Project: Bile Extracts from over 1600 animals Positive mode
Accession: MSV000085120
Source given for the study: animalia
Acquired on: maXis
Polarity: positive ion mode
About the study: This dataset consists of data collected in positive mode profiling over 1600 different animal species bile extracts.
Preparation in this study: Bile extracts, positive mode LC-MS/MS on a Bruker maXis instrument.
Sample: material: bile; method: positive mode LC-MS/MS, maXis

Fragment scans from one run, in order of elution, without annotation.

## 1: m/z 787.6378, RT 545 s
peakList = [(146.9855, 5), (184.0754, 35), (226.9495, 8), (405.3102, 100), (406.3099, 41), (407.3040, 4), (423.3236, 20), (424.3315, 5), (446.9099, 3), (607.5119, 4), (655.5063, 3), (731.4901, 4), (784.5912, 4), (785.5485, 4)]

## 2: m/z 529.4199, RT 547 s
peakList = [(158.9675, 2), (190.9202, 1), (191.0538, 1), (200.1471, 1), (200.9457, 2), (226.9521, 1), (247.1692, 2), (271.1702, 1), (287.0190, 1), (485.3132, 1), (527.3975, 2), (527.4561, 1), (529.4217, 100)]

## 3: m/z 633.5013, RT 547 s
peakList = [(158.9662, 16), (226.9155, 8), (226.9520, 44), (293.2013, 9), (321.2357, 7), (349.2328, 14), (350.2204, 7), (351.2023, 5), (351.2297, 4), (377.2562, 4), (630.4576, 11), (631.3582, 4), (631.4834, 59), (633.5008, 100)]

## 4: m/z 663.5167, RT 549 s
peakList = [(200.9555, 5), (226.9537, 5), (252.8749, 2), (264.2725, 5), (311.2961, 3), (323.2253, 3), (351.2466, 16), (352.2479, 3), (616.5173, 2), (631.4982, 2), (659.4833, 3), (660.5253, 25), (661.5101, 29), (663.5103, 100)]

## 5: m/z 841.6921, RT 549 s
peakList = [(123.1199, 5), (200.9534, 8), (226.9507, 33), (293.2042, 11), (321.2467, 9), (461.3921, 7), (529.3671, 6), (557.4313, 8), (585.4127, 7), (613.4817, 6), (838.6274, 24), (839.5577, 9), (839.6728, 38), (841.6866, 100)]

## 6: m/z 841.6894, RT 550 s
peakList = [(158.9647, 11), (226.9531, 14), (293.2079, 9), (321.2469, 7), (430.9237, 6), (521.4531, 6), (559.4421, 8), (587.4273, 9), (613.4714, 10), (837.6617, 8), (838.6478, 25), (839.5214, 9), (839.6583, 41), (841.6874, 100)]

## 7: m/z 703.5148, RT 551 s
peakList = [(158.9663, 9), (226.9515, 28), (363.2151, 11), (364.2270, 6), (377.2695, 6), (419.2588, 6), (633.3990, 6), (633.4460, 7), (633.5040, 31), (634.5145, 14), (700.5118, 6), (701.4233, 5), (701.5303, 32), (703.5125, 100)]

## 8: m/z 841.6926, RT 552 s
peakList = [(184.0748, 7), (226.9505, 5), (293.2072, 9), (321.2399, 8), (559.4318, 6), (585.4567, 5), (587.4739, 12), (588.4749, 5), (613.4750, 5), (838.5950, 6), (838.6605, 9), (839.5316, 5), (839.6688, 19), (841.6907, 100)]

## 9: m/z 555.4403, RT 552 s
peakList = [(158.9357, 4), (553.4326, 6), (555.4410, 100)]

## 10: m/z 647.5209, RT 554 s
peakList = [(189.1104, 4), (225.1051, 5), (276.1456, 4), (337.2380, 5), (339.2533, 8), (350.2237, 5), (363.2490, 8), (364.2491, 5), (588.4642, 5), (644.4916, 13), (645.3649, 5), (645.4452, 17), (645.4997, 47), (647.5171, 100)]

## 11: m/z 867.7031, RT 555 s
peakList = [(135.1199, 5), (226.9518, 22), (317.2083, 8), (351.2480, 5), (547.4494, 9), (585.4473, 8), (613.4713, 8), (659.5226, 4), (863.6399, 13), (864.6129, 10), (864.6763, 15), (865.6516, 21), (865.6949, 21), (867.7034, 100)]

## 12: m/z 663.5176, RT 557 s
peakList = [(158.9700, 3), (226.9509, 5), (311.2982, 2), (321.2359, 3), (323.2215, 3), (351.2479, 9), (353.2706, 3), (407.2680, 5), (659.5247, 5), (660.4232, 5), (660.5262, 28), (661.4674, 7), (661.5247, 25), (663.5179, 100)]

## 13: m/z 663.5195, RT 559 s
peakList = [(200.9507, 6), (226.9504, 11), (313.2780, 5), (321.2375, 6), (351.2485, 16), (353.2006, 6), (377.2375, 5), (407.2657, 6), (627.4767, 5), (660.4342, 9), (660.5206, 41), (661.4366, 10), (661.5212, 34), (663.5233, 100)]

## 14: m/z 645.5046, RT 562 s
peakList = [(264.2683, 3), (321.2083, 3), (349.2374, 13), (351.1768, 7), (351.2491, 100), (352.2526, 27), (353.2621, 3), (363.2545, 3), (365.2596, 3), (391.2836, 3), (642.4962, 3), (643.3616, 3), (643.4938, 20), (645.5049, 75)]

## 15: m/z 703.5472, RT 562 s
peakList = [(158.9651, 9), (226.9489, 15), (294.9297, 2), (365.2666, 16), (421.2881, 4), (569.3676, 8), (633.5056, 5), (635.5165, 4), (700.4133, 3), (700.4921, 3), (700.5401, 2), (701.4366, 2), (701.5372, 10), (703.5466, 100)]

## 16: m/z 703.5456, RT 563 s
peakList = [(158.9621, 2), (226.9505, 15), (227.9548, 2), (362.9220, 3), (365.2690, 16), (366.2780, 2), (421.2824, 4), (569.3774, 3), (634.5113, 2), (635.5116, 2), (701.3043, 2), (701.5024, 5), (701.5220, 6), (703.5460, 100)]

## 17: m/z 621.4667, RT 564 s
peakList = [(225.0808, 15), (225.1098, 47), (226.9533, 17), (317.1895, 16), (353.9518, 14), (363.2376, 15), (393.9715, 24), (455.9872, 41), (477.9853, 15), (539.9515, 20), (540.0030, 74), (558.0266, 26), (619.4803, 69), (621.4656, 100)]

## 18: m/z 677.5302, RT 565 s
peakList = [(200.9541, 46), (216.9159, 5), (216.9329, 6), (264.2700, 5), (336.9095, 5), (365.2617, 13), (674.4240, 5), (674.4986, 7), (674.5363, 10), (675.3552, 5), (675.3879, 6), (675.4407, 5), (675.5300, 40), (677.5273, 100)]

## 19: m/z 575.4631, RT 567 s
peakList = [(119.0885, 4), (158.9648, 5), (168.0737, 7), (200.9516, 8), (211.0544, 5), (252.2299, 5), (284.8228, 5), (319.2161, 9), (536.4186, 5), (572.4971, 8), (573.4037, 12), (573.4496, 16), (573.5135, 6), (575.4600, 100)]

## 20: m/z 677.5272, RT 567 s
peakList = [(200.9506, 75), (202.9601, 7), (336.9113, 12), (366.2678, 7), (393.2670, 7), (394.2743, 6), (423.3056, 7), (674.4877, 6), (674.5167, 8), (675.3853, 8), (675.4655, 18), (675.5183, 29), (675.5563, 24), (677.5303, 100)]

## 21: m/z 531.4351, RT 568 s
peakList = [(158.9630, 9), (200.9542, 5), (226.9262, 2), (226.9548, 5), (248.1206, 2), (528.5157, 2), (529.3818, 3), (529.4193, 4), (531.4366, 100)]

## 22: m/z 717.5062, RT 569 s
peakList = [(184.0780, 21), (216.9259, 10), (226.9509, 13), (242.9357, 8), (243.9501, 9), (335.1839, 59), (336.1775, 11), (615.4911, 8), (647.5131, 12), (648.5198, 10), (714.5369, 11), (715.4960, 12), (715.5441, 25), (717.5051, 100)]

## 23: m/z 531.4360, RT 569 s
peakList = [(122.9793, 1), (147.1158, 1), (158.9683, 3), (190.9245, 2), (200.9498, 2), (226.9502, 4), (247.1614, 2), (292.1661, 1), (473.2756, 1), (529.4147, 2), (531.4370, 100)]

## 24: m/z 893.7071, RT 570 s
peakList = [(158.9675, 49), (216.9255, 70), (226.9473, 100), (319.2218, 27), (323.2077, 21), (362.9254, 24), (420.8676, 20), (597.4857, 21), (639.4978, 23), (837.6266, 21), (889.6476, 21), (890.6850, 40), (891.6570, 51), (891.7050, 67)]

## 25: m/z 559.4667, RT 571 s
peakList = [(158.9642, 3), (176.0756, 2), (193.0373, 2), (195.0697, 2), (216.9220, 3), (226.9510, 6), (513.4384, 2), (556.4539, 2), (557.3627, 2), (557.4550, 35), (559.4695, 100)]

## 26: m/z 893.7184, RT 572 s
peakList = [(158.9617, 13), (216.9160, 14), (226.9558, 22), (266.9622, 15), (420.8687, 12), (611.4759, 9), (613.4772, 10), (640.4951, 10), (889.6212, 10), (890.6189, 13), (890.7054, 10), (891.6284, 17), (891.6960, 27), (893.7160, 100)]

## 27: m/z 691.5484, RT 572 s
peakList = [(158.9651, 8), (200.9536, 7), (216.9170, 13), (226.9541, 26), (351.2370, 11), (352.2505, 9), (407.2813, 6), (659.5324, 6), (688.4524, 8), (688.4894, 6), (688.5665, 9), (689.4286, 6), (689.5325, 37), (691.5457, 100)]

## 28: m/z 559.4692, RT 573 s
peakList = [(135.0026, 4), (158.9574, 7), (184.8934, 4), (193.0517, 3), (195.0605, 7), (216.9247, 14), (218.9258, 6), (226.9526, 12), (284.8687, 3), (557.3477, 3), (557.4407, 44), (559.4673, 100)]

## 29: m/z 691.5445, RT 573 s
peakList = [(175.1505, 4), (200.9582, 8), (216.9225, 16), (226.9526, 19), (351.2531, 18), (379.2888, 4), (407.2782, 5), (621.4455, 5), (688.4766, 11), (688.5322, 13), (688.5690, 12), (689.5139, 17), (689.5516, 22), (691.5472, 100)]

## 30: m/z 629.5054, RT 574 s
peakList = [(200.9543, 6), (226.9527, 5), (319.2239, 100), (320.2267, 14), (321.2457, 19), (322.2377, 7), (345.2478, 10), (347.1978, 7), (347.2556, 22), (348.2199, 5), (377.2634, 6), (562.5272, 6), (627.4792, 29), (629.5028, 33)]

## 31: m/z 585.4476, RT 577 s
peakList = [(158.9693, 9), (175.0576, 5), (179.9009, 4), (300.2766, 4), (302.2239, 6), (323.0150, 4), (331.1928, 5), (331.2324, 10), (384.3502, 4), (529.3403, 5), (529.3816, 9), (582.6086, 4), (583.4590, 10), (585.4437, 100)]

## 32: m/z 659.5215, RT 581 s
peakList = [(209.1192, 13), (319.2190, 12), (333.2422, 4), (341.2854, 4), (349.2365, 5), (351.2513, 10), (353.2679, 4), (365.2650, 11), (367.2748, 8), (377.2631, 100), (378.2717, 24), (656.5010, 5), (657.5035, 13), (659.5220, 75)]

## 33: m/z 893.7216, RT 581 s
peakList = [(226.9499, 10), (319.2254, 13), (573.4830, 5), (575.5035, 8), (611.4675, 9), (635.4502, 5), (639.4287, 5), (639.4560, 6), (640.4702, 6), (825.5109, 6), (890.6264, 4), (891.5616, 6), (891.7028, 14), (893.7230, 100)]

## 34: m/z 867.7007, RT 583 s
peakList = [(226.9539, 5), (291.1922, 3), (293.2062, 5), (319.2201, 8), (545.4502, 3), (549.4838, 3), (585.4280, 6), (611.4653, 3), (613.4644, 5), (615.4843, 3), (639.4973, 3), (798.4727, 3), (865.6711, 9), (867.7059, 100)]

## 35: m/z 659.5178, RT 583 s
peakList = [(209.1097, 9), (226.9548, 5), (319.2161, 6), (351.2436, 9), (363.2451, 6), (365.2430, 5), (375.2363, 5), (376.2440, 6), (377.2641, 100), (378.2727, 16), (656.4714, 5), (657.4174, 9), (657.5005, 27), (659.5168, 61)]

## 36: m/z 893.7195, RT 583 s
peakList = [(158.9655, 6), (216.9249, 6), (226.9533, 17), (319.2149, 9), (420.8978, 6), (575.5069, 6), (611.4742, 9), (612.4586, 5), (639.4885, 19), (824.4848, 6), (826.5184, 5), (891.6190, 5), (891.6879, 10), (893.7233, 100)]

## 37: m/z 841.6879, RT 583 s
peakList = [(158.9647, 12), (200.9533, 6), (226.9534, 35), (291.1827, 9), (293.2093, 11), (319.2101, 7), (321.2419, 8), (362.9240, 14), (430.9056, 8), (585.4402, 11), (587.4546, 7), (839.5692, 9), (839.6679, 26), (841.6892, 100)]

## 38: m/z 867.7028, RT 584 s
peakList = [(158.9618, 3), (226.9474, 5), (319.1885, 3), (319.2217, 10), (321.2357, 2), (549.4946, 4), (571.4771, 2), (585.4473, 7), (586.4402, 3), (611.4664, 6), (613.4727, 9), (641.5143, 2), (865.6644, 6), (867.7002, 100)]

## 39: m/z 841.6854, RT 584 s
peakList = [(224.1236, 6), (226.9509, 34), (282.2776, 8), (283.2823, 5), (319.2157, 10), (362.9203, 7), (583.4313, 6), (585.4525, 10), (587.4609, 7), (613.4680, 7), (664.6254, 6), (839.6078, 11), (839.6832, 23), (841.6855, 100)]

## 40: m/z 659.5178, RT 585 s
peakList = [(158.9625, 5), (216.9217, 7), (349.2351, 10), (363.2501, 20), (364.2598, 5), (365.2628, 6), (367.2744, 5), (375.2318, 7), (377.2649, 60), (378.2661, 17), (589.4792, 20), (590.4888, 5), (657.5037, 100), (659.5118, 62)]

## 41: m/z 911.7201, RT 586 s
peakList = [(226.9473, 26), (319.2303, 8), (335.2237, 11), (629.4598, 10), (655.4910, 9), (656.5029, 10), (840.6375, 24), (841.5588, 8), (841.6038, 9), (841.6685, 32), (842.6860, 17), (908.7227, 11), (909.6755, 23), (911.7303, 100)]

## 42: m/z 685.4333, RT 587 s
peakList = [(615.4881, 2), (616.5007, 1), (617.5159, 1), (683.5189, 1), (685.4341, 100)]

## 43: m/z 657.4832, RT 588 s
peakList = [(226.9582, 9), (279.2207, 8), (285.1344, 8), (363.2343, 17), (363.2569, 25), (364.2501, 11), (375.2516, 46), (376.2484, 18), (377.2640, 28), (589.4769, 100), (590.4726, 24), (591.4882, 12), (654.5182, 10), (655.5127, 12)]

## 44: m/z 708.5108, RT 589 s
peakList = [(200.9559, 25), (439.2029, 26), (495.2624, 86), (496.2749, 39), (551.3281, 100), (552.3226, 28), (607.3922, 71), (608.3882, 35), (663.4670, 21), (664.4523, 17), (705.5411, 16), (706.5275, 12), (706.5760, 22), (708.5084, 13)]

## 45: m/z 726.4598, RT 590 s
peakList = [(685.4333, 100), (686.4362, 47), (687.4422, 12)]

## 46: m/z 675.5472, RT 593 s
peakList = [(200.9515, 14), (309.1268, 4), (325.2125, 7), (327.2249, 6), (328.2320, 5), (363.2578, 4), (365.2714, 4), (367.2725, 5), (377.2644, 4), (391.2836, 4), (607.4525, 4), (673.4855, 7), (673.5336, 18), (675.5479, 100)]

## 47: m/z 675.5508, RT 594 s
peakList = [(134.9925, 2), (200.9483, 23), (325.1823, 3), (325.2122, 12), (327.2258, 6), (333.2323, 2), (351.2497, 3), (367.2518, 4), (418.2810, 3), (419.2708, 4), (672.5214, 7), (673.4127, 3), (673.5303, 19), (675.5527, 100)]

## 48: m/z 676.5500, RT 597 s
peakList = [(184.0702, 12), (200.9544, 100), (201.9509, 12), (216.9293, 13), (226.9553, 25), (270.9796, 24), (325.2154, 16), (327.2100, 14), (327.2315, 16), (336.9269, 38), (404.9123, 14), (673.5325, 53), (674.4807, 39), (674.5207, 52)]

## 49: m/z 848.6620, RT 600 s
peakList = [(146.9930, 6), (158.9678, 8), (184.0727, 13), (216.9255, 6), (226.9505, 23), (723.4848, 6), (782.5594, 10), (845.5629, 13), (845.6296, 11), (846.5552, 7), (846.6025, 10), (846.6364, 13), (846.7058, 9), (848.6592, 100)]

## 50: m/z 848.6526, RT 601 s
peakList = [(113.0911, 5), (146.9830, 7), (158.9646, 11), (184.0723, 8), (226.9526, 26), (336.9248, 8), (563.3640, 5), (723.4895, 8), (781.5989, 6), (844.6985, 5), (845.6069, 14), (845.6865, 9), (846.6700, 7), (848.6575, 100)]

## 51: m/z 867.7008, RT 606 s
peakList = [(226.9536, 5), (317.2045, 14), (319.2241, 12), (585.4467, 6), (586.4526, 7), (611.4731, 8), (613.4730, 6), (637.4758, 4), (800.5981, 4), (864.6652, 4), (865.5514, 4), (865.6602, 29), (865.6911, 25), (867.6991, 100)]

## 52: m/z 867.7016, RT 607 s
peakList = [(158.9636, 7), (226.9474, 12), (291.1954, 13), (317.2025, 17), (319.2205, 9), (345.2473, 7), (430.9034, 7), (550.4948, 5), (585.4483, 8), (611.4713, 10), (613.4731, 7), (865.5328, 5), (865.6912, 55), (867.7004, 100)]

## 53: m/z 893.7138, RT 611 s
peakList = [(158.9682, 15), (216.9267, 7), (226.9472, 27), (317.2156, 9), (420.8700, 6), (611.4633, 7), (637.4370, 7), (637.4815, 6), (639.4855, 8), (755.6105, 9), (824.4633, 6), (890.6629, 9), (891.6894, 43), (893.7146, 100)]

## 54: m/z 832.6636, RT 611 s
peakList = [(146.9842, 4), (158.9614, 7), (184.0759, 8), (200.9535, 6), (226.9558, 17), (253.1424, 4), (547.3356, 4), (561.3693, 4), (767.5392, 4), (828.6409, 4), (829.5733, 8), (829.6995, 5), (830.6929, 9), (832.6537, 100)]

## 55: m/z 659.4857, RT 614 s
peakList = [(158.9695, 5), (293.1315, 5), (301.2083, 12), (375.2505, 7), (377.2628, 38), (591.2823, 4), (591.4940, 100), (592.4015, 7), (592.5024, 39), (593.4938, 8), (600.4609, 4), (656.5214, 9), (657.5042, 10), (657.5493, 13)]

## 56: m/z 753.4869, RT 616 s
peakList = [(183.0627, 3), (226.9568, 3), (373.1106, 3), (390.3205, 3), (513.4000, 3), (565.4156, 3), (615.4447, 4), (617.3928, 16), (617.5060, 100), (618.5093, 31), (619.4529, 3), (619.4990, 7), (685.4503, 4), (751.5613, 5)]

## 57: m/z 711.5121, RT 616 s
peakList = [(210.1091, 3), (226.9536, 5), (270.0262, 3), (327.1949, 4), (327.2240, 4), (345.2416, 8), (346.1627, 3), (363.2805, 3), (643.3256, 3), (643.4122, 13), (643.5282, 100), (644.5290, 44), (645.5327, 11), (708.5068, 5)]

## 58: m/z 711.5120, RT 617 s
peakList = [(200.9463, 2), (226.9539, 3), (345.2257, 3), (345.2465, 3), (401.2542, 3), (643.5275, 100), (644.5244, 41), (645.5291, 15), (678.5756, 2)]

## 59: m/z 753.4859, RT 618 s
peakList = [(135.0057, 10), (158.9502, 7), (216.9236, 5), (266.9886, 6), (615.3808, 5), (617.4446, 30), (617.5161, 100), (618.3857, 9), (618.5054, 51), (619.5052, 15), (685.6093, 5), (749.6104, 6), (750.5372, 7), (751.6007, 6)]

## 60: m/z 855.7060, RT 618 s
peakList = [(200.9576, 34), (216.9259, 45), (226.9517, 100), (290.1809, 36), (319.2333, 43), (557.4255, 37), (563.3463, 36), (586.4937, 30), (587.4714, 40), (617.4839, 34), (627.4857, 42), (852.7072, 39), (853.6340, 52), (853.6859, 59)]

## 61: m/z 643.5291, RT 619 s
peakList = [(111.0748, 5), (200.9553, 6), (295.1181, 5), (301.1779, 5), (331.2148, 6), (333.2376, 5), (363.9266, 5), (641.2300, 5), (643.5208, 100)]

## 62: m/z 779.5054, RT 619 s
peakList = [(146.9772, 9), (158.9440, 4), (158.9652, 5), (200.9523, 4), (226.9416, 4), (392.2320, 3), (599.5168, 4), (643.5229, 100), (644.5284, 39), (645.5254, 9), (645.5910, 4), (775.5884, 4), (777.5245, 7), (777.5980, 12)]

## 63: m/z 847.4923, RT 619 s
peakList = [(158.9340, 7), (158.9653, 100), (184.0741, 10), (226.9515, 100), (279.1212, 10), (336.9203, 9), (363.2180, 12), (549.4877, 8), (643.5285, 46), (644.5293, 8), (645.5186, 8), (843.7056, 14), (844.6294, 8), (845.5817, 9)]

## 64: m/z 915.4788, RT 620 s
peakList = [(158.9201, 4), (158.9647, 41), (200.9516, 6), (226.9510, 100), (227.9549, 4), (294.9358, 7), (643.5178, 4), (781.6326, 3), (848.6603, 7), (849.6863, 4), (911.7253, 9), (912.7332, 14), (913.6837, 10), (913.7464, 9)]

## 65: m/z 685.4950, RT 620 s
peakList = [(313.2824, 4), (327.2268, 5), (335.1882, 6), (339.2859, 5), (375.2485, 5), (377.2617, 4), (407.3079, 4), (617.4083, 8), (617.5117, 100), (618.4108, 10), (618.5076, 47), (619.5032, 9), (652.6030, 4), (682.4064, 4)]

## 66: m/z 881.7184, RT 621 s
peakList = [(137.1324, 10), (200.9163, 10), (200.9473, 13), (216.9248, 15), (303.2336, 8), (319.2220, 12), (404.9150, 10), (472.9057, 9), (563.5114, 11), (613.4838, 10), (643.5172, 15), (644.5179, 14), (879.7021, 13), (881.7156, 100)]

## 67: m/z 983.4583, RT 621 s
peakList = [(147.1193, 4), (158.9670, 30), (216.9169, 4), (226.9493, 100), (294.9432, 6), (319.0423, 3), (362.9166, 7), (617.5016, 4), (643.5181, 4), (644.5148, 6), (849.5885, 4), (913.7294, 3), (923.6315, 4), (980.7220, 6)]

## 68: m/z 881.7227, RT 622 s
peakList = [(216.9228, 40), (218.9229, 19), (226.9410, 11), (226.9584, 18), (319.2295, 15), (321.2372, 10), (336.9385, 12), (599.4630, 15), (617.4988, 10), (628.4835, 10), (643.5314, 9), (879.6550, 10), (879.7047, 12), (881.7296, 100)]

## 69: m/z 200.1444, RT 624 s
peakList = [(143.0745, 4), (157.0882, 6), (158.0616, 9), (170.0979, 94), (171.1071, 53), (172.1111, 4), (181.1212, 4), (182.1067, 4), (200.1448, 100)]

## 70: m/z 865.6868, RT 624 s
peakList = [(158.9651, 21), (226.9525, 44), (291.1815, 6), (317.2098, 36), (318.2004, 8), (319.2229, 7), (549.4874, 6), (609.4479, 6), (611.4739, 15), (613.4708, 6), (862.6486, 6), (863.6336, 6), (863.6777, 10), (865.6974, 100)]

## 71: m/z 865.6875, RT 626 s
peakList = [(95.0833, 6), (158.9662, 15), (226.9501, 18), (243.9405, 8), (317.2063, 43), (318.2095, 10), (583.4237, 8), (585.4504, 8), (611.4727, 13), (612.4732, 6), (613.4830, 6), (643.5381, 7), (863.6746, 12), (865.6925, 100)]

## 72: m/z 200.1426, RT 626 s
peakList = [(143.0652, 5), (157.0922, 17), (158.0608, 5), (168.0841, 5), (170.0996, 82), (171.1032, 31), (172.1087, 7), (175.0607, 12), (181.0936, 5), (181.1169, 6), (184.1123, 10), (200.1438, 100)]

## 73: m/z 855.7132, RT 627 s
peakList = [(226.9506, 29), (239.1356, 26), (293.2148, 35), (311.0180, 28), (319.2126, 40), (537.4857, 24), (559.4433, 26), (599.4777, 32), (600.5094, 24), (601.4695, 31), (613.4827, 61), (852.6577, 32), (853.6320, 38), (853.7021, 100)]

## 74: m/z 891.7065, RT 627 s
peakList = [(158.9628, 38), (226.9524, 93), (317.2066, 34), (318.1972, 12), (598.4886, 8), (609.4616, 12), (610.4432, 11), (611.4164, 8), (611.4622, 8), (637.4767, 10), (887.7249, 8), (889.6500, 11), (889.7086, 10), (891.7111, 100)]

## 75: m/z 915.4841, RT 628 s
peakList = [(158.9648, 49), (226.9514, 100), (227.9430, 6), (336.9196, 4), (629.4570, 4), (643.5393, 10), (781.6443, 5), (848.6787, 9), (849.6509, 6), (911.6777, 9), (911.7424, 12), (912.6678, 10), (912.7238, 13), (913.7316, 13)]

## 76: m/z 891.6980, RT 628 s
peakList = [(133.1055, 8), (158.9688, 27), (226.9529, 89), (317.2081, 46), (318.2059, 17), (319.2220, 16), (345.2368, 12), (346.2201, 9), (609.4424, 18), (611.4560, 12), (612.4699, 9), (637.4879, 10), (888.6901, 10), (891.7111, 100)]

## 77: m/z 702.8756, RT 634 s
peakList = [(158.9654, 26), (226.8932, 6), (226.9539, 100), (229.9778, 3), (294.9261, 4), (333.1765, 4), (362.9239, 14), (383.0806, 3), (389.2664, 3), (413.2973, 3), (700.5280, 4)]

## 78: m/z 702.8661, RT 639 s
peakList = [(135.1195, 3), (158.9626, 24), (226.8971, 4), (226.9522, 100), (227.9562, 5), (294.9414, 6), (303.1243, 3), (335.1543, 2), (362.9196, 10), (430.9136, 5), (631.4825, 2), (631.5226, 3), (632.4359, 3), (633.5274, 3)]

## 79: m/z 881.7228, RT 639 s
peakList = [(158.9656, 8), (200.9497, 14), (226.9537, 18), (270.9705, 8), (319.2224, 9), (336.9204, 8), (404.8872, 9), (406.9742, 6), (540.8879, 7), (613.4702, 7), (628.4584, 6), (743.5949, 7), (879.6866, 11), (881.7186, 100)]

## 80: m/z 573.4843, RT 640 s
peakList = [(95.0707, 4), (163.1603, 5), (207.0971, 4), (279.1527, 5), (279.2347, 8), (308.2004, 4), (317.2435, 100), (318.2475, 30), (353.0450, 4), (354.9801, 5), (371.1538, 4), (437.2018, 4)]

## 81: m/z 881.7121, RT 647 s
peakList = [(200.9543, 14), (216.9238, 10), (226.9526, 16), (270.9491, 10), (270.9794, 22), (319.2212, 15), (336.9207, 10), (599.4760, 13), (613.4787, 11), (743.5966, 10), (744.6082, 9), (879.6392, 11), (879.6976, 38), (881.7173, 100)]

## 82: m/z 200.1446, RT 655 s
peakList = [(143.0755, 7), (157.0904, 9), (158.0986, 4), (170.0960, 68), (171.0748, 5), (171.1082, 31), (172.1069, 4), (175.0660, 9), (181.1180, 6), (200.1450, 100)]

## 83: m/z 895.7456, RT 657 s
peakList = [(158.9688, 13), (226.9510, 40), (227.9447, 9), (321.2244, 10), (362.9197, 9), (611.4478, 10), (614.4860, 8), (642.5074, 9), (827.7064, 10), (891.7050, 20), (892.6693, 17), (893.6589, 22), (893.7156, 30), (895.7401, 100)]

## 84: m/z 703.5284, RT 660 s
peakList = [(149.1339, 3), (158.9657, 15), (226.9531, 73), (227.9559, 3), (294.9360, 4), (335.1839, 100), (336.1839, 21), (337.1919, 4), (362.9321, 4), (430.8903, 4), (430.9164, 3), (701.5509, 2), (701.5923, 2), (703.5294, 65)]

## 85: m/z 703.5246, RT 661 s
peakList = [(158.9663, 6), (226.9541, 21), (335.1792, 100), (336.1819, 17), (337.1591, 2), (703.5290, 34)]

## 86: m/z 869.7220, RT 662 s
peakList = [(293.2065, 9), (321.2217, 6), (321.2526, 11), (322.2420, 8), (549.4776, 7), (550.4960, 6), (587.4587, 10), (616.4862, 7), (865.6480, 6), (865.6840, 5), (866.6738, 6), (867.5948, 7), (867.6970, 25), (869.7207, 100)]

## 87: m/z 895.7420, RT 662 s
peakList = [(158.9626, 11), (226.9510, 27), (321.2341, 12), (613.4833, 19), (641.4612, 7), (641.5089, 10), (827.7191, 12), (828.6752, 18), (828.7219, 8), (892.6979, 12), (892.7455, 11), (893.6124, 10), (893.7241, 28), (895.7364, 100)]

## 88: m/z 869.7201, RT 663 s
peakList = [(226.9508, 14), (293.1947, 5), (321.2350, 12), (322.2430, 5), (362.9316, 5), (549.5037, 5), (587.4721, 7), (613.4684, 11), (616.4700, 4), (641.5240, 5), (866.6869, 7), (867.6335, 5), (867.6950, 24), (869.7164, 100)]

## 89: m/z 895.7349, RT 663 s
peakList = [(158.9635, 12), (226.9485, 17), (321.2344, 7), (339.3037, 5), (613.4808, 14), (614.4738, 5), (641.5273, 6), (642.5096, 7), (823.6604, 6), (827.6942, 8), (891.7335, 5), (893.6895, 10), (893.7288, 11), (895.7387, 100)]

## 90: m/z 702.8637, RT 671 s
peakList = [(158.9614, 18), (226.9500, 100), (227.9574, 6), (297.9799, 3), (333.1600, 3), (335.1302, 6), (335.1808, 47), (336.1592, 6), (336.1962, 6), (337.1924, 5), (362.9247, 6), (430.8805, 3), (667.6163, 3), (699.5699, 4)]

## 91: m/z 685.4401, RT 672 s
peakList = [(273.0371, 5), (276.9313, 5), (279.2918, 5), (321.1106, 5), (321.1592, 7), (619.5417, 11), (620.5079, 6), (620.5397, 11), (682.5745, 5), (683.5532, 6), (685.4305, 100)]
